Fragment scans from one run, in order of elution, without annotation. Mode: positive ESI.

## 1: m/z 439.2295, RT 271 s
| m/z | rel. int. |
|---|---|
| 106.0663 | 13 |
| 121.0636 | 13 |
| 131.0835 | 17 |
| 135.0783 | 15 |
| 147.0930 | 12 |
| 156.0949 | 12 |
| 163.0780 | 13 |
| 179.1064 | 15 |
| 211.1483 | 18 |
| 231.1271 | 13 |
| 265.1436 | 18 |
| 283.1310 | 16 |
| 419.2486 | 17 |
| 436.2772 | 37 |
| 437.2158 | 31 |
| 437.2366 | 25 |
| 437.2618 | 22 |
| 439.2316 | 100 |

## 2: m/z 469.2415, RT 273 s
| m/z | rel. int. |
|---|---|
| 125.0946 | 26 |
| 129.0691 | 22 |
| 133.1108 | 16 |
| 147.0812 | 23 |
| 158.0612 | 14 |
| 171.0789 | 22 |
| 179.0664 | 17 |
| 183.2093 | 17 |
| 211.0817 | 19 |
| 227.1216 | 21 |
| 243.1327 | 15 |
| 278.1706 | 15 |
| 335.0424 | 14 |
| 376.1996 | 14 |
| 409.2590 | 16 |
| 467.2538 | 27 |
| 467.2636 | 26 |
| 469.2360 | 100 |

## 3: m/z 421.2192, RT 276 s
| m/z | rel. int. |
|---|---|
| 107.0804 | 12 |
| 119.0819 | 10 |
| 120.0832 | 10 |
| 122.9636 | 9 |
| 134.0587 | 10 |
| 157.1027 | 10 |
| 159.0779 | 17 |
| 179.0026 | 10 |
| 188.1298 | 10 |
| 209.1247 | 9 |
| 211.0911 | 22 |
| 233.1157 | 37 |
| 265.1436 | 10 |
| 268.1732 | 10 |
| 402.2767 | 13 |
| 418.2454 | 11 |
| 419.2411 | 100 |
| 421.2201 | 13 |

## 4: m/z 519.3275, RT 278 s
| m/z | rel. int. |
|---|---|
| 107.1032 | 7 |
| 135.0831 | 10 |
| 143.0857 | 7 |
| 163.1468 | 6 |
| 184.0729 | 6 |
| 187.1080 | 8 |
| 227.1303 | 9 |
| 245.1387 | 6 |
| 251.1181 | 7 |
| 266.8629 | 7 |
| 335.1868 | 8 |
| 363.2133 | 5 |
| 405.2148 | 5 |
| 419.2321 | 11 |
| 438.2493 | 6 |
| 501.3220 | 7 |
| 517.2947 | 16 |
| 519.3275 | 100 |

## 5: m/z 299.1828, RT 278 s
| m/z | rel. int. |
|---|---|
| 48.9963 | 12 |
| 63.8917 | 11 |
| 103.0591 | 12 |
| 107.0482 | 100 |
| 108.0549 | 12 |
| 110.1038 | 12 |
| 128.0562 | 13 |
| 133.0730 | 14 |
| 141.9895 | 12 |
| 142.0748 | 12 |
| 144.0919 | 12 |
| 160.0729 | 12 |
| 172.0924 | 12 |
| 188.1028 | 13 |
| 198.0603 | 23 |
| 214.0480 | 14 |
| 240.2266 | 17 |
| 269.1057 | 14 |

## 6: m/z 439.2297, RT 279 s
| m/z | rel. int. |
|---|---|
| 57.0067 | 8 |
| 66.9296 | 8 |
| 107.0498 | 11 |
| 117.0715 | 8 |
| 135.9583 | 8 |
| 138.0484 | 9 |
| 165.0490 | 8 |
| 166.1268 | 8 |
| 187.0979 | 8 |
| 189.0560 | 8 |
| 197.1305 | 13 |
| 245.1373 | 8 |
| 249.0964 | 8 |
| 267.1219 | 13 |
| 418.2693 | 10 |
| 436.2712 | 12 |
| 437.2601 | 11 |
| 439.2301 | 100 |

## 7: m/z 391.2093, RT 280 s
| m/z | rel. int. |
|---|---|
| 96.0854 | 17 |
| 119.0809 | 14 |
| 121.0396 | 21 |
| 121.1002 | 22 |
| 131.0888 | 14 |
| 133.1051 | 15 |
| 186.1470 | 16 |
| 189.1297 | 14 |
| 229.0883 | 16 |
| 248.1257 | 16 |
| 249.1008 | 14 |
| 280.8940 | 14 |
| 290.1643 | 18 |
| 304.2010 | 14 |
| 344.1602 | 14 |
| 375.2271 | 20 |
| 389.2384 | 22 |
| 391.2061 | 100 |

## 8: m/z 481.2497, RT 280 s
| m/z | rel. int. |
|---|---|
| 102.0904 | 8 |
| 119.0484 | 8 |
| 119.0831 | 11 |
| 131.0871 | 12 |
| 143.0823 | 11 |
| 149.0956 | 16 |
| 175.1502 | 13 |
| 193.1517 | 11 |
| 197.1044 | 8 |
| 230.1429 | 9 |
| 267.1614 | 9 |
| 273.1429 | 11 |
| 291.1237 | 10 |
| 435.2055 | 8 |
| 478.2321 | 9 |
| 478.2832 | 11 |
| 479.3307 | 8 |
| 481.2468 | 100 |

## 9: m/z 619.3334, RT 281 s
| m/z | rel. int. |
|---|---|
| 95.0852 | 65 |
| 123.0787 | 75 |
| 125.0950 | 50 |
| 191.1038 | 52 |
| 227.1314 | 100 |
| 233.1149 | 56 |
| 335.1899 | 85 |
| 397.2162 | 71 |
| 410.2213 | 51 |
| 413.2200 | 66 |
| 415.2311 | 62 |
| 420.2402 | 49 |
| 475.2551 | 50 |
| 503.3032 | 58 |
| 517.3197 | 50 |
| 559.3297 | 49 |
| 599.3596 | 51 |
| 617.3571 | 87 |

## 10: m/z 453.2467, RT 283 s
| m/z | rel. int. |
|---|---|
| 91.0512 | 9 |
| 107.0517 | 6 |
| 125.0998 | 9 |
| 135.1293 | 6 |
| 149.0943 | 6 |
| 163.1078 | 12 |
| 163.1269 | 6 |
| 171.0400 | 6 |
| 209.0760 | 6 |
| 227.1302 | 7 |
| 231.1333 | 7 |
| 245.1447 | 7 |
| 265.1526 | 7 |
| 274.1657 | 6 |
| 324.1443 | 6 |
| 391.2451 | 7 |
| 451.2672 | 33 |
| 453.2454 | 100 |

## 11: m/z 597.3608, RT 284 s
| m/z | rel. int. |
|---|---|
| 97.0997 | 12 |
| 123.0777 | 10 |
| 161.0990 | 9 |
| 161.1331 | 14 |
| 171.1018 | 12 |
| 181.1215 | 9 |
| 193.1219 | 9 |
| 211.0928 | 14 |
| 349.2009 | 10 |
| 353.1925 | 10 |
| 353.2299 | 11 |
| 354.2349 | 11 |
| 363.2098 | 10 |
| 408.2161 | 9 |
| 479.2597 | 8 |
| 595.3384 | 44 |
| 595.3942 | 9 |
| 597.3580 | 100 |

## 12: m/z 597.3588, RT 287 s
| m/z | rel. int. |
|---|---|
| 167.1072 | 5 |
| 197.0777 | 13 |
| 213.1088 | 8 |
| 227.1330 | 7 |
| 229.1407 | 7 |
| 269.1400 | 5 |
| 285.1377 | 6 |
| 335.2188 | 7 |
| 337.2001 | 7 |
| 347.1877 | 5 |
| 353.2373 | 6 |
| 409.1807 | 6 |
| 423.1970 | 11 |
| 424.1991 | 8 |
| 440.2389 | 7 |
| 579.3444 | 5 |
| 595.3376 | 8 |
| 597.3585 | 100 |

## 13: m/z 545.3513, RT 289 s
| m/z | rel. int. |
|---|---|
| 100.1088 | 49 |
| 143.1168 | 48 |
| 144.1179 | 35 |
| 171.0945 | 36 |
| 193.1207 | 39 |
| 217.1182 | 36 |
| 222.1614 | 34 |
| 245.1416 | 39 |
| 249.1029 | 45 |
| 261.1038 | 37 |
| 329.2079 | 35 |
| 343.2194 | 41 |
| 403.2030 | 36 |
| 429.3070 | 36 |
| 489.3120 | 40 |
| 501.3141 | 39 |
| 543.3030 | 79 |
| 543.3335 | 100 |

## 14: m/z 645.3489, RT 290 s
| m/z | rel. int. |
|---|---|
| 107.0837 | 66 |
| 121.1016 | 63 |
| 125.0975 | 47 |
| 145.0969 | 45 |
| 157.0840 | 43 |
| 163.1136 | 69 |
| 189.0949 | 47 |
| 213.1165 | 43 |
| 227.1292 | 78 |
| 231.1312 | 44 |
| 332.1841 | 41 |
| 336.2119 | 40 |
| 337.1975 | 42 |
| 397.2203 | 46 |
| 433.2194 | 43 |
| 642.3336 | 69 |
| 643.3680 | 100 |
| 645.3548 | 75 |

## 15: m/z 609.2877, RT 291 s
| m/z | rel. int. |
|---|---|
| 91.0529 | 17 |
| 143.0815 | 24 |
| 149.0967 | 32 |
| 171.1055 | 25 |
| 209.0778 | 28 |
| 265.1452 | 21 |
| 277.1404 | 21 |
| 393.2199 | 21 |
| 419.2279 | 21 |
| 421.1861 | 24 |
| 423.2021 | 27 |
| 424.2110 | 18 |
| 435.2020 | 40 |
| 565.3387 | 18 |
| 606.3994 | 23 |
| 607.3378 | 47 |
| 607.3851 | 46 |
| 609.2930 | 100 |

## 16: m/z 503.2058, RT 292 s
| m/z | rel. int. |
|---|---|
| 131.0859 | 50 |
| 147.0425 | 50 |
| 159.1149 | 59 |
| 163.0393 | 69 |
| 165.0564 | 56 |
| 167.0710 | 85 |
| 191.0768 | 52 |
| 192.0718 | 68 |
| 244.0302 | 56 |
| 251.0689 | 86 |
| 277.1782 | 51 |
| 293.1172 | 51 |
| 317.1672 | 52 |
| 331.1921 | 53 |
| 345.2010 | 59 |
| 375.2518 | 49 |
| 473.1943 | 68 |
| 501.2822 | 100 |

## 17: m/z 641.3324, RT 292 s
| m/z | rel. int. |
|---|---|
| 107.0830 | 63 |
| 125.0942 | 62 |
| 145.1096 | 70 |
| 163.1124 | 59 |
| 209.1191 | 74 |
| 227.1305 | 68 |
| 237.1059 | 53 |
| 250.1435 | 63 |
| 317.3104 | 57 |
| 323.1793 | 58 |
| 347.2138 | 50 |
| 365.1958 | 69 |
| 397.2224 | 52 |
| 407.2024 | 53 |
| 453.2498 | 51 |
| 569.2991 | 58 |
| 627.3460 | 50 |
| 639.3422 | 100 |

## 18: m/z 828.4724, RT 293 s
| m/z | rel. int. |
|---|---|
| 125.0941 | 11 |
| 184.0743 | 14 |
| 193.1201 | 12 |
| 221.1205 | 15 |
| 227.1370 | 13 |
| 249.1257 | 14 |
| 275.2038 | 13 |
| 291.2263 | 11 |
| 299.1306 | 13 |
| 435.2346 | 14 |
| 459.2578 | 11 |
| 537.3004 | 14 |
| 627.3576 | 34 |
| 628.3539 | 16 |
| 670.3488 | 17 |
| 670.3754 | 16 |
| 825.5057 | 12 |
| 828.4708 | 100 |

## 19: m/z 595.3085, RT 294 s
| m/z | rel. int. |
|---|---|
| 107.0864 | 15 |
| 187.1112 | 15 |
| 209.0780 | 29 |
| 227.1257 | 13 |
| 267.1551 | 12 |
| 335.1801 | 16 |
| 351.2081 | 15 |
| 353.2279 | 13 |
| 377.1902 | 19 |
| 385.2368 | 16 |
| 407.2005 | 28 |
| 409.2189 | 27 |
| 423.2322 | 16 |
| 435.1955 | 25 |
| 437.2057 | 15 |
| 592.3431 | 33 |
| 593.3265 | 57 |
| 595.3100 | 100 |

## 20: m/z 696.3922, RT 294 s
| m/z | rel. int. |
|---|---|
| 123.0408 | 10 |
| 125.0954 | 11 |
| 157.0993 | 11 |
| 161.0921 | 10 |
| 183.0998 | 10 |
| 261.1534 | 10 |
| 349.1951 | 10 |
| 383.2021 | 11 |
| 437.2118 | 11 |
| 463.2261 | 9 |
| 495.2759 | 28 |
| 496.2838 | 11 |
| 538.2841 | 21 |
| 609.3110 | 10 |
| 693.3403 | 15 |
| 693.4531 | 12 |
| 694.4382 | 11 |
| 696.3909 | 100 |

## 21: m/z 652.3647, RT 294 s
| m/z | rel. int. |
|---|---|
| 107.0840 | 12 |
| 125.0958 | 11 |
| 131.0800 | 10 |
| 163.1140 | 11 |
| 267.1227 | 12 |
| 335.1829 | 22 |
| 383.2033 | 15 |
| 423.2331 | 11 |
| 451.2514 | 57 |
| 452.2567 | 14 |
| 467.2280 | 16 |
| 467.2334 | 19 |
| 494.2525 | 33 |
| 607.3460 | 11 |
| 649.3488 | 19 |
| 649.4258 | 23 |
| 650.3566 | 12 |
| 652.3679 | 100 |

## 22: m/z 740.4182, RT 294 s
| m/z | rel. int. |
|---|---|
| 139.0718 | 18 |
| 161.0945 | 19 |
| 193.1552 | 17 |
| 237.1149 | 18 |
| 289.1418 | 17 |
| 329.1063 | 25 |
| 417.2743 | 20 |
| 472.2405 | 16 |
| 539.3015 | 28 |
| 541.3024 | 17 |
| 582.3069 | 50 |
| 583.3121 | 21 |
| 736.4500 | 20 |
| 737.3535 | 21 |
| 737.4280 | 17 |
| 737.5261 | 17 |
| 738.4141 | 25 |
| 740.4219 | 100 |

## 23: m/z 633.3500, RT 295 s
| m/z | rel. int. |
|---|---|
| 97.1025 | 34 |
| 125.0980 | 66 |
| 131.0893 | 33 |
| 135.1154 | 31 |
| 139.0772 | 30 |
| 162.0639 | 27 |
| 171.1012 | 100 |
| 193.1189 | 46 |
| 227.1285 | 76 |
| 291.1538 | 27 |
| 333.2020 | 33 |
| 335.1759 | 27 |
| 381.2260 | 32 |
| 433.2567 | 30 |
| 595.3378 | 27 |
| 631.3452 | 56 |
| 631.3799 | 46 |
| 631.4175 | 34 |

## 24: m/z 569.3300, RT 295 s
| m/z | rel. int. |
|---|---|
| 107.0867 | 18 |
| 135.0831 | 17 |
| 147.0428 | 15 |
| 153.0935 | 14 |
| 167.1048 | 20 |
| 171.1035 | 28 |
| 211.0960 | 24 |
| 227.1263 | 32 |
| 267.1549 | 13 |
| 277.1815 | 15 |
| 289.1797 | 16 |
| 351.2146 | 18 |
| 381.2246 | 22 |
| 409.2220 | 29 |
| 553.3215 | 13 |
| 566.3719 | 17 |
| 567.3463 | 52 |
| 569.3300 | 100 |

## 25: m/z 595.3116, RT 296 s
| m/z | rel. int. |
|---|---|
| 105.0671 | 30 |
| 119.0838 | 35 |
| 125.0580 | 35 |
| 125.0945 | 52 |
| 149.1335 | 38 |
| 161.0951 | 34 |
| 203.1069 | 32 |
| 211.0937 | 36 |
| 291.1778 | 33 |
| 345.2024 | 35 |
| 351.2115 | 32 |
| 353.1826 | 32 |
| 361.1942 | 31 |
| 407.2047 | 43 |
| 407.2315 | 34 |
| 437.2068 | 41 |
| 592.3968 | 33 |
| 593.3286 | 100 |

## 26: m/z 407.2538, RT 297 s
| m/z | rel. int. |
|---|---|
| 117.0756 | 15 |
| 121.0400 | 100 |
| 122.0415 | 21 |
| 131.0869 | 15 |
| 147.0500 | 13 |
| 158.0938 | 17 |
| 166.1165 | 15 |
| 176.0380 | 14 |
| 177.0526 | 14 |
| 191.0981 | 14 |
| 203.1182 | 29 |
| 209.1306 | 22 |
| 251.1038 | 14 |
| 306.2435 | 13 |
| 318.2122 | 14 |
| 389.2386 | 56 |
| 390.2417 | 18 |
| 405.2578 | 17 |

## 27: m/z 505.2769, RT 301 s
| m/z | rel. int. |
|---|---|
| 146.1018 | 9 |
| 159.1110 | 15 |
| 165.0959 | 10 |
| 167.1094 | 8 |
| 235.0928 | 9 |
| 245.1873 | 9 |
| 251.1693 | 11 |
| 267.1527 | 12 |
| 277.1758 | 8 |
| 315.1942 | 9 |
| 317.1249 | 9 |
| 317.1731 | 100 |
| 318.1779 | 30 |
| 319.1794 | 11 |
| 376.2297 | 8 |
| 445.2605 | 9 |
| 503.3050 | 47 |
| 505.2771 | 33 |

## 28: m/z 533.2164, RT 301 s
| m/z | rel. int. |
|---|---|
| 167.0705 | 71 |
| 189.0517 | 55 |
| 192.0766 | 34 |
| 196.0524 | 34 |
| 209.0822 | 43 |
| 210.0676 | 34 |
| 227.1319 | 48 |
| 235.1151 | 36 |
| 277.1732 | 87 |
| 295.1352 | 97 |
| 331.1473 | 38 |
| 333.2086 | 48 |
| 389.2247 | 48 |
| 415.2101 | 37 |
| 433.2563 | 41 |
| 435.2722 | 36 |
| 531.2960 | 100 |
| 531.3543 | 47 |

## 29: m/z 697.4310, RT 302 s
| m/z | rel. int. |
|---|---|
| 109.1020 | 22 |
| 116.0646 | 19 |
| 149.0960 | 21 |
| 171.1028 | 27 |
| 265.1476 | 20 |
| 367.2126 | 24 |
| 397.2154 | 18 |
| 409.2191 | 18 |
| 454.2396 | 20 |
| 477.2838 | 19 |
| 491.3216 | 28 |
| 509.3314 | 33 |
| 693.4342 | 25 |
| 694.3721 | 26 |
| 694.4459 | 21 |
| 695.3784 | 27 |
| 695.4383 | 32 |
| 697.4308 | 100 |

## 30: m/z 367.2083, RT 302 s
| m/z | rel. int. |
|---|---|
| 100.8983 | 11 |
| 105.0713 | 14 |
| 108.0311 | 10 |
| 113.8597 | 11 |
| 120.0941 | 13 |
| 126.0255 | 11 |
| 137.0546 | 11 |
| 143.0862 | 11 |
| 151.1118 | 12 |
| 153.0294 | 11 |
| 171.0816 | 11 |
| 171.1154 | 11 |
| 205.9792 | 12 |
| 268.2622 | 100 |
| 333.1599 | 13 |
| 351.2195 | 11 |
| 365.2269 | 15 |
| 367.2061 | 60 |

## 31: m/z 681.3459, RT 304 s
| m/z | rel. int. |
|---|---|
| 125.0952 | 10 |
| 139.0768 | 8 |
| 171.0987 | 14 |
| 184.0727 | 12 |
| 211.0930 | 14 |
| 227.1290 | 8 |
| 235.1345 | 10 |
| 267.1210 | 25 |
| 325.1867 | 8 |
| 368.2124 | 9 |
| 437.2120 | 22 |
| 438.2216 | 10 |
| 441.2188 | 8 |
| 493.2416 | 33 |
| 494.2393 | 17 |
| 679.3335 | 11 |
| 679.4575 | 20 |
| 681.3456 | 100 |

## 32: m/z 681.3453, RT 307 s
| m/z | rel. int. |
|---|---|
| 107.0864 | 10 |
| 125.0955 | 17 |
| 181.1175 | 8 |
| 184.0704 | 11 |
| 211.0942 | 11 |
| 227.1270 | 11 |
| 267.1186 | 14 |
| 353.2276 | 9 |
| 398.2147 | 10 |
| 437.2153 | 14 |
| 481.2458 | 7 |
| 491.2204 | 7 |
| 493.2384 | 37 |
| 494.2408 | 11 |
| 679.3195 | 9 |
| 679.3557 | 11 |
| 679.4283 | 9 |
| 681.3450 | 100 |

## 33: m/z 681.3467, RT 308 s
| m/z | rel. int. |
|---|---|
| 149.0948 | 39 |
| 175.1168 | 19 |
| 184.0734 | 18 |
| 193.1142 | 18 |
| 211.0939 | 22 |
| 227.1265 | 24 |
| 248.1051 | 23 |
| 267.1207 | 16 |
| 305.1857 | 15 |
| 335.2144 | 21 |
| 337.2383 | 17 |
| 409.2079 | 15 |
| 493.2410 | 27 |
| 494.2487 | 24 |
| 495.2157 | 21 |
| 678.3663 | 16 |
| 679.4152 | 32 |
| 681.3477 | 100 |

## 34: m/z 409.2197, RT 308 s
| m/z | rel. int. |
|---|---|
| 95.0532 | 13 |
| 98.9722 | 13 |
| 107.0908 | 13 |
| 131.0871 | 15 |
| 145.1069 | 13 |
| 147.0797 | 13 |
| 149.0996 | 21 |
| 155.0532 | 13 |
| 163.0478 | 13 |
| 205.0515 | 13 |
| 208.1312 | 15 |
| 212.1235 | 13 |
| 240.1040 | 12 |
| 264.1508 | 14 |
| 281.0373 | 13 |
| 353.1941 | 21 |
| 407.2409 | 19 |
| 409.2206 | 100 |

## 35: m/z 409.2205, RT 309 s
| m/z | rel. int. |
|---|---|
| 97.0638 | 7 |
| 110.9505 | 8 |
| 116.0645 | 7 |
| 117.0693 | 7 |
| 121.0026 | 8 |
| 135.0901 | 7 |
| 179.0827 | 8 |
| 189.0012 | 8 |
| 195.1162 | 8 |
| 233.2200 | 8 |
| 257.0567 | 8 |
| 269.1351 | 7 |
| 281.2007 | 8 |
| 321.1299 | 8 |
| 365.1947 | 10 |
| 391.9082 | 8 |
| 407.2490 | 9 |
| 409.2236 | 100 |

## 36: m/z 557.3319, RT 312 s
| m/z | rel. int. |
|---|---|
| 107.0853 | 55 |
| 109.1043 | 75 |
| 125.0939 | 89 |
| 157.0926 | 68 |
| 163.1119 | 100 |
| 165.0902 | 55 |
| 165.1276 | 60 |
| 177.0894 | 55 |
| 191.0988 | 55 |
| 213.1118 | 99 |
| 227.1261 | 58 |
| 303.1781 | 64 |
| 347.1911 | 58 |
| 369.2143 | 61 |
| 373.1974 | 53 |
| 543.3195 | 62 |
| 555.3183 | 88 |
| 557.3346 | 63 |

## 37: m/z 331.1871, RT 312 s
| m/z | rel. int. |
|---|---|
| 98.9818 | 15 |
| 128.0593 | 16 |
| 136.9916 | 14 |
| 151.1532 | 13 |
| 158.0836 | 15 |
| 171.0190 | 14 |
| 175.1130 | 13 |
| 175.1524 | 12 |
| 176.9836 | 18 |
| 180.9687 | 13 |
| 181.1078 | 13 |
| 187.1165 | 13 |
| 197.0119 | 15 |
| 212.1230 | 12 |
| 232.1196 | 15 |
| 247.2020 | 13 |
| 311.1168 | 12 |
| 331.1866 | 100 |

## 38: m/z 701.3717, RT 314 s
| m/z | rel. int. |
|---|---|
| 109.0988 | 8 |
| 151.0774 | 7 |
| 184.0758 | 13 |
| 187.1408 | 8 |
| 245.1444 | 7 |
| 251.1286 | 8 |
| 334.2002 | 7 |
| 361.1761 | 9 |
| 365.1032 | 10 |
| 421.1276 | 10 |
| 433.2527 | 8 |
| 437.2895 | 7 |
| 463.2717 | 7 |
| 539.3165 | 32 |
| 540.3200 | 14 |
| 698.3716 | 7 |
| 699.4065 | 12 |
| 701.3704 | 100 |

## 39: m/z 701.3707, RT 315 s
| m/z | rel. int. |
|---|---|
| 123.0788 | 31 |
| 123.1191 | 31 |
| 167.0864 | 29 |
| 171.1019 | 27 |
| 184.0703 | 26 |
| 213.1314 | 27 |
| 225.0872 | 26 |
| 225.1639 | 26 |
| 227.1255 | 33 |
| 335.2259 | 25 |
| 343.2387 | 29 |
| 347.1784 | 28 |
| 363.1974 | 27 |
| 423.2044 | 27 |
| 515.3411 | 35 |
| 697.3660 | 28 |
| 699.4171 | 47 |
| 701.3798 | 100 |

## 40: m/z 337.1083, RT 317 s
| m/z | rel. int. |
|---|---|
| 91.0519 | 7 |
| 105.0342 | 8 |
| 145.9116 | 7 |
| 149.0638 | 8 |
| 151.0068 | 8 |
| 152.0863 | 8 |
| 160.9901 | 23 |
| 161.9968 | 19 |
| 164.9831 | 8 |
| 181.0599 | 8 |
| 188.1218 | 8 |
| 220.7471 | 8 |
| 221.1018 | 7 |
| 249.0410 | 8 |
| 253.0265 | 7 |
| 259.1297 | 8 |
| 261.1696 | 8 |
| 337.1046 | 100 |

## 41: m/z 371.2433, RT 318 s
| m/z | rel. int. |
|---|---|
| 68.9471 | 12 |
| 96.0561 | 14 |
| 97.1036 | 13 |
| 104.8493 | 12 |
| 105.0332 | 96 |
| 105.1386 | 13 |
| 109.9431 | 14 |
| 127.0500 | 12 |
| 128.0629 | 11 |
| 128.8698 | 17 |
| 135.1252 | 12 |
| 149.0584 | 100 |
| 161.9728 | 12 |
| 165.0265 | 13 |
| 194.9743 | 12 |
| 217.1164 | 11 |
| 245.0653 | 12 |
| 371.2488 | 11 |

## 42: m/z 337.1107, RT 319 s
| m/z | rel. int. |
|---|---|
| 105.0341 | 14 |
| 105.0714 | 10 |
| 111.0825 | 9 |
| 116.9983 | 9 |
| 117.0671 | 9 |
| 123.0211 | 9 |
| 141.0291 | 10 |
| 147.9822 | 10 |
| 149.0657 | 16 |
| 149.0948 | 10 |
| 150.0798 | 9 |
| 156.9534 | 8 |
| 160.9897 | 17 |
| 179.0061 | 14 |
| 183.0267 | 9 |
| 185.7837 | 9 |
| 201.0436 | 9 |
| 337.1061 | 100 |

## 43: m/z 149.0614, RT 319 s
| m/z | rel. int. |
|---|---|
| 55.9054 | 11 |
| 64.9868 | 9 |
| 66.0265 | 8 |
| 76.9994 | 7 |
| 90.9894 | 6 |
| 104.9838 | 6 |
| 105.0335 | 100 |
| 105.9109 | 8 |
| 106.0399 | 12 |
| 107.0353 | 5 |
| 120.0769 | 5 |
| 135.1039 | 6 |
| 137.8661 | 8 |
| 149.0596 | 52 |

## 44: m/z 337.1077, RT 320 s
| m/z | rel. int. |
|---|---|
| 117.0499 | 55 |
| 117.0692 | 62 |
| 119.0115 | 58 |
| 120.0332 | 81 |
| 153.0936 | 62 |
| 160.9863 | 97 |
| 163.9911 | 66 |
| 165.9885 | 69 |
| 167.0406 | 59 |
| 177.0289 | 100 |
| 177.0527 | 59 |
| 178.9390 | 57 |
| 193.0861 | 57 |
| 197.0541 | 57 |
| 199.1476 | 62 |
| 290.2116 | 62 |
| 309.1738 | 65 |
| 335.1704 | 57 |

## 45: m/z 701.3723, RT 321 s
| m/z | rel. int. |
|---|---|
| 139.0712 | 11 |
| 149.0960 | 12 |
| 157.0977 | 12 |
| 159.1171 | 11 |
| 169.1067 | 10 |
| 227.1174 | 16 |
| 301.1870 | 11 |
| 311.1236 | 14 |
| 337.1003 | 13 |
| 371.2115 | 10 |
| 371.2435 | 12 |
| 385.2202 | 13 |
| 387.2117 | 11 |
| 411.2367 | 15 |
| 513.3137 | 10 |
| 539.3239 | 19 |
| 699.4113 | 16 |
| 701.3748 | 100 |

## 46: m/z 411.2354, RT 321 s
| m/z | rel. int. |
|---|---|
| 93.0704 | 11 |
| 103.0730 | 7 |
| 107.0820 | 8 |
| 107.0988 | 9 |
| 119.0544 | 7 |
| 130.0755 | 7 |
| 171.0345 | 8 |
| 171.0865 | 7 |
| 201.1192 | 10 |
| 211.0932 | 12 |
| 215.1777 | 7 |
| 218.1986 | 8 |
| 221.1872 | 7 |
| 222.0946 | 7 |
| 233.1689 | 9 |
| 267.1937 | 8 |
| 409.2909 | 7 |
| 411.2348 | 100 |

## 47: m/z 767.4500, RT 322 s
| m/z | rel. int. |
|---|---|
| 107.0824 | 6 |
| 125.0938 | 7 |
| 137.0614 | 6 |
| 171.1011 | 10 |
| 211.0923 | 12 |
| 227.1275 | 21 |
| 353.2283 | 18 |
| 354.2281 | 6 |
| 411.2363 | 11 |
| 427.2251 | 7 |
| 437.2073 | 11 |
| 439.2280 | 7 |
| 451.2344 | 6 |
| 579.3508 | 16 |
| 763.3956 | 6 |
| 763.4551 | 6 |
| 765.4274 | 20 |
| 767.4499 | 100 |

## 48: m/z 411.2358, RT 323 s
| m/z | rel. int. |
|---|---|
| 105.0682 | 15 |
| 121.1012 | 17 |
| 123.0454 | 14 |
| 131.0527 | 13 |
| 133.0992 | 14 |
| 147.1126 | 15 |
| 160.1268 | 15 |
| 176.0379 | 18 |
| 188.0699 | 14 |
| 191.1091 | 24 |
| 211.0934 | 20 |
| 227.1268 | 15 |
| 247.0772 | 14 |
| 257.1934 | 14 |
| 269.2261 | 14 |
| 272.0591 | 13 |
| 382.4545 | 14 |
| 411.2333 | 100 |

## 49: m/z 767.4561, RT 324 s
| m/z | rel. int. |
|---|---|
| 125.0956 | 25 |
| 143.0909 | 15 |
| 171.1040 | 22 |
| 227.1295 | 24 |
| 275.1949 | 15 |
| 353.2260 | 15 |
| 417.2243 | 16 |
| 432.2334 | 16 |
| 437.2166 | 16 |
| 453.2402 | 16 |
| 455.2629 | 22 |
| 465.2488 | 16 |
| 487.3149 | 15 |
| 579.3494 | 16 |
| 763.4962 | 17 |
| 764.4662 | 16 |
| 765.4282 | 29 |
| 767.4484 | 100 |

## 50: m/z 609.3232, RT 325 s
| m/z | rel. int. |
|---|---|
| 109.0983 | 14 |
| 189.0585 | 16 |
| 197.1350 | 15 |
| 251.1280 | 14 |
| 277.1844 | 12 |
| 337.1076 | 22 |
| 338.0979 | 13 |
| 339.2616 | 13 |
| 377.2306 | 15 |
| 421.2220 | 15 |
| 425.2334 | 16 |
| 437.2100 | 16 |
| 567.3278 | 15 |
| 589.3450 | 14 |
| 606.3628 | 25 |
| 607.3213 | 31 |
| 607.3582 | 32 |
| 609.3287 | 100 |

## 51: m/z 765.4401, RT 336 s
| m/z | rel. int. |
|---|---|
| 111.0831 | 13 |
| 149.0937 | 13 |
| 165.0908 | 15 |
| 201.0862 | 13 |
| 211.0936 | 13 |
| 227.1292 | 15 |
| 281.1411 | 14 |
| 335.2128 | 16 |
| 351.2145 | 15 |
| 353.2321 | 26 |
| 437.2126 | 26 |
| 577.3297 | 27 |
| 579.3519 | 28 |
| 595.3054 | 14 |
| 761.4529 | 14 |
| 763.4229 | 26 |
| 763.4304 | 29 |
| 765.4351 | 100 |

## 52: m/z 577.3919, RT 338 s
| m/z | rel. int. |
|---|---|
| 125.0948 | 29 |
| 167.0688 | 20 |
| 173.1347 | 19 |
| 193.1184 | 20 |
| 249.1483 | 19 |
| 275.1258 | 24 |
| 291.1945 | 17 |
| 293.2080 | 22 |
| 307.0906 | 18 |
| 308.0946 | 19 |
| 325.2384 | 22 |
| 417.2270 | 21 |
| 421.2552 | 20 |
| 475.3201 | 17 |
| 561.3446 | 18 |
| 574.3237 | 17 |
| 575.3259 | 36 |
| 577.3926 | 100 |

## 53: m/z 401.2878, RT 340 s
| m/z | rel. int. |
|---|---|
| 99.8584 | 12 |
| 110.8814 | 13 |
| 128.0630 | 10 |
| 144.0967 | 9 |
| 149.0923 | 9 |
| 166.1244 | 11 |
| 167.1074 | 12 |
| 195.1494 | 9 |
| 227.1290 | 16 |
| 231.0941 | 10 |
| 253.2039 | 12 |
| 283.2626 | 100 |
| 284.2691 | 31 |
| 296.2968 | 11 |
| 297.2972 | 9 |
| 331.1923 | 15 |
| 379.1062 | 10 |
| 401.2880 | 86 |

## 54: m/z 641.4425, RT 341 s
| m/z | rel. int. |
|---|---|
| 105.0706 | 51 |
| 109.0996 | 79 |
| 121.1009 | 100 |
| 161.1300 | 51 |
| 171.1186 | 56 |
| 173.0977 | 73 |
| 181.0988 | 50 |
| 189.1260 | 56 |
| 227.1237 | 53 |
| 265.1602 | 64 |
| 267.1746 | 97 |
| 299.1635 | 52 |
| 417.3150 | 50 |
| 435.3211 | 82 |
| 605.4191 | 57 |
| 623.4276 | 49 |
| 639.3828 | 51 |
| 639.4227 | 92 |

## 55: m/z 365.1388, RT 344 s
| m/z | rel. int. |
|---|---|
| 99.8645 | 9 |
| 105.0338 | 41 |
| 118.0720 | 10 |
| 119.0875 | 16 |
| 141.0835 | 9 |
| 157.1055 | 8 |
| 161.0481 | 8 |
| 163.0707 | 8 |
| 169.1056 | 9 |
| 196.0774 | 9 |
| 208.1314 | 9 |
| 213.0398 | 11 |
| 213.1298 | 10 |
| 233.0816 | 10 |
| 243.1147 | 11 |
| 254.9887 | 10 |
| 274.2814 | 10 |
| 365.1348 | 100 |

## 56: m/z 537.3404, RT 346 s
| m/z | rel. int. |
|---|---|
| 105.0713 | 18 |
| 109.1003 | 17 |
| 131.0869 | 20 |
| 149.0965 | 21 |
| 171.1232 | 20 |
| 191.1119 | 14 |
| 193.1147 | 18 |
| 221.1255 | 17 |
| 227.1299 | 16 |
| 267.1559 | 19 |
| 268.1571 | 20 |
| 275.2000 | 21 |
| 347.2216 | 31 |
| 351.2266 | 20 |
| 409.2173 | 15 |
| 475.3138 | 15 |
| 535.3194 | 42 |
| 537.3417 | 100 |

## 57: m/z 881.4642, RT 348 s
| m/z | rel. int. |
|---|---|
| 121.0945 | 2 |
| 131.0880 | 3 |
| 221.1524 | 4 |
| 277.2235 | 3 |
| 335.1845 | 3 |
| 389.2538 | 3 |
| 399.1745 | 3 |
| 439.2305 | 3 |
| 517.2657 | 2 |
| 519.3255 | 3 |
| 545.3004 | 3 |
| 577.3527 | 3 |
| 639.3372 | 3 |
| 809.3815 | 3 |
| 837.4772 | 4 |
| 878.4975 | 6 |
| 879.5148 | 4 |
| 881.4634 | 100 |

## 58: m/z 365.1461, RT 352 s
| m/z | rel. int. |
|---|---|
| 64.0364 | 10 |
| 69.0149 | 8 |
| 84.0735 | 9 |
| 90.8604 | 9 |
| 99.0453 | 9 |
| 105.0338 | 44 |
| 106.0419 | 11 |
| 115.0555 | 11 |
| 162.0000 | 13 |
| 179.0045 | 9 |
| 181.0439 | 9 |
| 243.0979 | 100 |
| 244.0994 | 14 |
| 298.1892 | 9 |
| 298.8317 | 11 |
| 307.2572 | 11 |
| 327.2378 | 9 |
| 356.3927 | 9 |

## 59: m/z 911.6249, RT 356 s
| m/z | rel. int. |
|---|---|
| 119.0831 | 16 |
| 169.0978 | 13 |
| 171.0989 | 13 |
| 239.1558 | 17 |
| 314.1746 | 15 |
| 335.2141 | 12 |
| 365.1422 | 35 |
| 366.1392 | 19 |
| 371.1644 | 14 |
| 444.2237 | 13 |
| 495.3125 | 12 |
| 509.3339 | 13 |
| 563.3634 | 14 |
| 742.4096 | 16 |
| 827.4392 | 13 |
| 908.5286 | 22 |
| 909.5566 | 35 |
| 911.6255 | 100 |

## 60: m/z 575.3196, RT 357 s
| m/z | rel. int. |
|---|---|
| 95.0836 | 9 |
| 169.1029 | 7 |
| 188.1136 | 6 |
| 209.0776 | 14 |
| 211.0915 | 6 |
| 227.1233 | 6 |
| 264.2380 | 6 |
| 283.1533 | 7 |
| 331.1848 | 20 |
| 332.1978 | 7 |
| 365.1350 | 16 |
| 391.2055 | 11 |
| 415.2431 | 7 |
| 541.3415 | 8 |
| 559.3624 | 8 |
| 573.3122 | 15 |
| 573.3905 | 11 |
| 575.3177 | 100 |

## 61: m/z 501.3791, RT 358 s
| m/z | rel. int. |
|---|---|
| 63.9856 | 32 |
| 107.0873 | 32 |
| 125.0967 | 54 |
| 163.1095 | 36 |
| 191.1013 | 40 |
| 208.9758 | 34 |
| 211.1749 | 34 |
| 231.1247 | 100 |
| 245.1388 | 45 |
| 305.0483 | 32 |
| 310.8864 | 34 |
| 311.2567 | 32 |
| 319.2125 | 38 |
| 347.2198 | 40 |
| 401.2383 | 32 |
| 483.3036 | 47 |
| 499.2976 | 38 |
| 499.3613 | 44 |

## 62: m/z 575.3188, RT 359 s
| m/z | rel. int. |
|---|---|
| 77.1112 | 11 |
| 105.0712 | 24 |
| 171.1010 | 15 |
| 193.1195 | 17 |
| 209.0763 | 12 |
| 227.1284 | 12 |
| 246.9214 | 12 |
| 267.1599 | 14 |
| 301.1468 | 19 |
| 309.1825 | 11 |
| 353.1998 | 13 |
| 366.1480 | 11 |
| 391.2094 | 33 |
| 391.2498 | 12 |
| 495.3212 | 13 |
| 573.3326 | 25 |
| 573.3933 | 37 |
| 575.3170 | 100 |

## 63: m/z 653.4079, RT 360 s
| m/z | rel. int. |
|---|---|
| 124.9990 | 6 |
| 151.1165 | 4 |
| 153.0922 | 4 |
| 184.0731 | 33 |
| 187.1130 | 3 |
| 211.0949 | 4 |
| 359.2141 | 3 |
| 379.2924 | 3 |
| 421.2452 | 4 |
| 451.3383 | 3 |
| 457.2564 | 4 |
| 465.3005 | 15 |
| 466.2991 | 6 |
| 589.3986 | 3 |
| 648.3693 | 4 |
| 650.4368 | 4 |
| 651.4121 | 16 |
| 653.4024 | 100 |

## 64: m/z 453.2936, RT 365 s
| m/z | rel. int. |
|---|---|
| 121.0995 | 6 |
| 125.0925 | 5 |
| 137.1291 | 4 |
| 141.1305 | 4 |
| 151.1167 | 4 |
| 157.1003 | 4 |
| 158.1013 | 4 |
| 189.1295 | 3 |
| 197.0763 | 4 |
| 209.0874 | 4 |
| 245.1275 | 4 |
| 369.3286 | 4 |
| 397.2838 | 5 |
| 413.2799 | 5 |
| 419.2950 | 4 |
| 451.3072 | 9 |
| 451.3797 | 5 |
| 453.2905 | 100 |

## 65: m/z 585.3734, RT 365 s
| m/z | rel. int. |
|---|---|
| 236.1514 | 3 |
| 251.1321 | 3 |
| 272.1871 | 3 |
| 291.2046 | 4 |
| 301.1472 | 5 |
| 302.1505 | 3 |
| 303.1957 | 4 |
| 305.2108 | 3 |
| 307.2259 | 5 |
| 319.2252 | 4 |
| 369.2359 | 4 |
| 423.2352 | 4 |
| 488.8394 | 3 |
| 581.3583 | 4 |
| 582.3314 | 4 |
| 582.3783 | 4 |
| 583.3558 | 15 |
| 585.3723 | 100 |

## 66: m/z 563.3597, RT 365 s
| m/z | rel. int. |
|---|---|
| 95.0841 | 3 |
| 145.0979 | 3 |
| 211.1016 | 2 |
| 245.1400 | 3 |
| 249.1100 | 2 |
| 267.1235 | 2 |
| 267.1542 | 7 |
| 269.1511 | 2 |
| 283.1549 | 3 |
| 329.1721 | 2 |
| 377.2139 | 3 |
| 377.2564 | 3 |
| 447.2657 | 3 |
| 525.3124 | 2 |
| 547.3518 | 4 |
| 560.3505 | 2 |
| 561.3375 | 12 |
| 563.3582 | 100 |

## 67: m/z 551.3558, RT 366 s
| m/z | rel. int. |
|---|---|
| 171.1013 | 5 |
| 177.1174 | 5 |
| 199.0959 | 6 |
| 219.1369 | 5 |
| 253.1783 | 4 |
| 259.1040 | 5 |
| 291.1920 | 7 |
| 340.2605 | 5 |
| 353.1880 | 4 |
| 425.2153 | 5 |
| 465.2508 | 6 |
| 466.2480 | 9 |
| 519.3359 | 7 |
| 519.8256 | 6 |
| 548.3730 | 6 |
| 549.3441 | 12 |
| 549.3774 | 10 |
| 551.3557 | 100 |

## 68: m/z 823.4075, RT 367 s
| m/z | rel. int. |
|---|---|
| 423.2000 | 1 |
| 569.2468 | 1 |
| 623.3117 | 1 |
| 751.3530 | 1 |
| 823.4092 | 100 |

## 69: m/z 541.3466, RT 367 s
| m/z | rel. int. |
|---|---|
| 107.0838 | 4 |
| 121.1025 | 3 |
| 171.1027 | 3 |
| 177.1114 | 3 |
| 193.1259 | 2 |
| 208.0994 | 2 |
| 217.1234 | 2 |
| 233.1510 | 3 |
| 239.1310 | 3 |
| 245.1323 | 3 |
| 287.1595 | 3 |
| 318.2106 | 3 |
| 423.2352 | 3 |
| 507.3271 | 2 |
| 521.3885 | 2 |
| 538.3475 | 4 |
| 539.3515 | 18 |
| 541.3450 | 100 |

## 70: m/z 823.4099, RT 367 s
| m/z | rel. int. |
|---|---|
| 129.0528 | 1 |
| 184.0715 | 1 |
| 369.1545 | 1 |
| 423.1985 | 1 |
| 477.2491 | 1 |
| 569.2515 | 1 |
| 623.3049 | 1 |
| 751.3511 | 1 |
| 821.4709 | 1 |
| 821.5321 | 1 |
| 823.4099 | 100 |

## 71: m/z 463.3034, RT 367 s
| m/z | rel. int. |
|---|---|
| 107.0866 | 2 |
| 127.0382 | 2 |
| 135.1209 | 2 |
| 151.9613 | 2 |
| 171.0616 | 3 |
| 199.0951 | 8 |
| 209.1233 | 2 |
| 216.0921 | 2 |
| 226.0822 | 2 |
| 231.0638 | 2 |
| 250.1689 | 2 |
| 261.1471 | 2 |
| 265.1340 | 2 |
| 279.1733 | 2 |
| 337.1591 | 5 |
| 377.1920 | 4 |
| 461.3228 | 3 |
| 463.3026 | 100 |

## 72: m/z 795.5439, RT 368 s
| m/z | rel. int. |
|---|---|
| 125.0950 | 2 |
| 137.1012 | 2 |
| 139.1109 | 2 |
| 159.1156 | 1 |
| 201.1173 | 2 |
| 227.1327 | 2 |
| 231.1726 | 2 |
| 239.1311 | 1 |
| 255.1471 | 2 |
| 463.2353 | 2 |
| 466.3091 | 2 |
| 475.3335 | 2 |
| 501.3182 | 2 |
| 503.3388 | 2 |
| 525.2719 | 2 |
| 793.4366 | 2 |
| 793.4818 | 4 |
| 795.5450 | 100 |

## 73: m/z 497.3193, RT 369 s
| m/z | rel. int. |
|---|---|
| 51.0183 | 1 |
| 95.0879 | 3 |
| 117.0691 | 2 |
| 217.1419 | 1 |
| 227.1296 | 3 |
| 275.2004 | 1 |
| 315.3650 | 1 |
| 333.1711 | 2 |
| 422.8098 | 1 |
| 435.2276 | 2 |
| 459.3529 | 2 |
| 479.3610 | 2 |
| 481.3543 | 1 |
| 494.2327 | 2 |
| 494.3044 | 3 |
| 495.2876 | 3 |
| 495.3363 | 4 |
| 497.3196 | 100 |

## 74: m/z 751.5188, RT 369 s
| m/z | rel. int. |
|---|---|
| 125.0961 | 2 |
| 140.1142 | 1 |
| 251.1239 | 1 |
| 317.1614 | 1 |
| 366.3376 | 1 |
| 453.2987 | 3 |
| 461.2556 | 1 |
| 497.3894 | 1 |
| 525.2946 | 1 |
| 539.2888 | 1 |
| 555.8209 | 1 |
| 561.3398 | 1 |
| 571.3376 | 1 |
| 636.3379 | 1 |
| 695.9769 | 1 |
| 748.4562 | 1 |
| 749.4453 | 5 |
| 751.5156 | 100 |

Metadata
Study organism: Homo sapiens
Acquired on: maXis
Preparation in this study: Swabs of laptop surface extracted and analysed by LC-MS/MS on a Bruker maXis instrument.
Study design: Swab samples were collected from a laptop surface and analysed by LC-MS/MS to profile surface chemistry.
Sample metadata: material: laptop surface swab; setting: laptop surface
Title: laptop v3
Keywords: Laptop
Repository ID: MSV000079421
